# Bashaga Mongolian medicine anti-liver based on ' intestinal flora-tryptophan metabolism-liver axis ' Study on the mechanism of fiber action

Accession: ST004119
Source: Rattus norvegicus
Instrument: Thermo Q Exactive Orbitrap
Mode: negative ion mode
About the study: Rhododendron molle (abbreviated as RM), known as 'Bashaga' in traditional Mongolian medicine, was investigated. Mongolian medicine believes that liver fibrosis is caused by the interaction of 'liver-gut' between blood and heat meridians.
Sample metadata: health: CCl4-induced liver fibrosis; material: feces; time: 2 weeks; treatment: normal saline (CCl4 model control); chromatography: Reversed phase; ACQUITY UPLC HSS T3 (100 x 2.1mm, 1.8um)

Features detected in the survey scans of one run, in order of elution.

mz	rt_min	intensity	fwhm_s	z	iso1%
204.9239	10.22	3.3e4	26	-	-
119.0238	10.22	1.9e4	15	-	-
254.9887	10.22	1.8e4	15	-	-
118.9256	10.26	3.4e5	30	-	-
134.8637	10.26	3.1e5	11	-	-
184.9151	10.26	1.7e5	70	-	-
699.3201	10.26	1.5e5	11	1	68
253.1444	10.26	1.3e5	98	-	-
136.8620	10.26	1.2e5	17	-	-
116.0241	10.26	1.1e5	19	-	-
221.0814	10.26	1.0e5	111	-	-
590.4503	10.26	8.3e4	15	-	-
211.9138	10.26	6.9e4	38	-	-
224.8030	10.26	6.5e4	15	-	-
498.2976	10.26	3.5e4	15	-	-
266.9847	10.26	2.8e4	11	-	-
117.9308	10.26	2.4e4	77	-	-
157.0106	10.26	2.2e4	15	-	-
348.9622	10.26	2.0e4	17	-	-
256.8461	10.29	2.7e5	36	-	-
432.1607	10.29	1.7e5	13	-	-
217.8534	10.29	1.2e5	106	-	-
451.1636	10.29	8.9e4	6	-	-
214.8588	10.29	6.9e4	60	-	-
371.8613	10.29	5.0e4	27	-	-
285.8415	10.29	4.6e4	17	-	-
157.9303	10.29	1.9e4	19	-	-
523.3084	10.29	1.7e4	26	-	-
488.1358	10.33	3.8e5	9	-	-
149.9934	10.33	2.6e5	55	-	-
422.1323	10.33	2.5e5	9	-	-
389.3064	10.33	1.2e5	9	-	-
489.2315	10.33	1.1e5	6	-	-
185.9680	10.33	6.3e4	34	-	-
142.9950	10.33	2.1e4	19	-	-
299.9310	10.33	1.8e4	17	-	-
426.1203	10.37	2.3e5	6	-	-
360.1167	10.37	1.7e5	6	-	-
339.1481	10.37	1.1e5	6	-	-
316.7786	10.37	5.8e4	36	-	-
